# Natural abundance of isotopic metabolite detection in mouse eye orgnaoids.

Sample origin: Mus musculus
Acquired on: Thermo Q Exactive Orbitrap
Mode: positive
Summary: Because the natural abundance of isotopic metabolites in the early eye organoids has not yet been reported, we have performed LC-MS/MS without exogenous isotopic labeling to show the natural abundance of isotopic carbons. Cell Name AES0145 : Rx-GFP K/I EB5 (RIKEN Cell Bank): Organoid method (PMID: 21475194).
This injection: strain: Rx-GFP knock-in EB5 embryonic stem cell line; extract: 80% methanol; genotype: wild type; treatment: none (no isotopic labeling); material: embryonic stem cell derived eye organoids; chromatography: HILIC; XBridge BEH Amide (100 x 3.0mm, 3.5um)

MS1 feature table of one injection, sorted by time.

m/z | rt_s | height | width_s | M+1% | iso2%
147.162 | 480 | 1.5e5 | 37 | - | -
169.134 | 480 | 1.3e5 | 97 | - | -
172.126 | 480 | 1.1e5 | 10 | - | -
173.147 | 480 | 1.1e5 | 16 | - | -
207.061 | 480 | 1.0e5 | 23 | - | -
208.013 | 480 | 1.0e5 | 23 | - | -
225.071 | 482 | 6.6e5 | 56 | - | -
150.051 | 482 | 4.9e5 | 21 | - | -
116.080 | 482 | 3.8e5 | 40 | - | -
142.096 | 482 | 3.5e5 | 155 | - | -
60.056 | 482 | 3.4e5 | 18 | - | -
203.081 | 482 | 3.3e5 | 24 | - | -
363.142 | 482 | 2.4e5 | 16 | - | -
190.153 | 482 | 2.3e5 | 45 | - | -
132.143 | 482 | 2.2e5 | 23 | - | -
157.143 | 482 | 1.8e5 | 18 | - | -
241.079 | 482 | 1.7e5 | 14 | - | -
249.134 | 482 | 1.6e5 | 34 | - | -
206.027 | 482 | 1.5e5 | 32 | - | -
162.105 | 482 | 1.3e5 | 55 | - | -
227.069 | 482 | 1.3e5 | 13 | - | -
186.043 | 482 | 1.2e5 | 21 | - | -
239.149 | 482 | 1.1e5 | 13 | - | -
216.188 | 482 | 1.1e5 | 40 | - | -
219.097 | 482 | 1.1e5 | 15 | - | -
260.205 | 482 | 1.1e5 | 34 | - | -
175.086 | 482 | 9.9e4 | 11 | - | -
230.195 | 482 | 9.8e4 | 23 | - | -
96.044 | 482 | 9.7e4 | 29 | - | -
108.081 | 482 | 8.5e4 | 6 | - | -
88.112 | 483 | 7.9e5 | 152 | - | -
151.097 | 483 | 2.4e5 | 50 | - | -
156.102 | 483 | 1.4e5 | 110 | - | -
145.143 | 483 | 1.4e5 | 133 | - | -
216.180 | 483 | 1.0e5 | 23 | - | -
194.022 | 485 | 7.4e5 | 18 | - | -
135.003 | 485 | 3.1e5 | 40 | - | -
113.071 | 485 | 2.0e5 | 192 | - | -
192.024 | 485 | 1.6e5 | 8 | - | -
102.091 | 485 | 1.5e5 | 132 | - | -
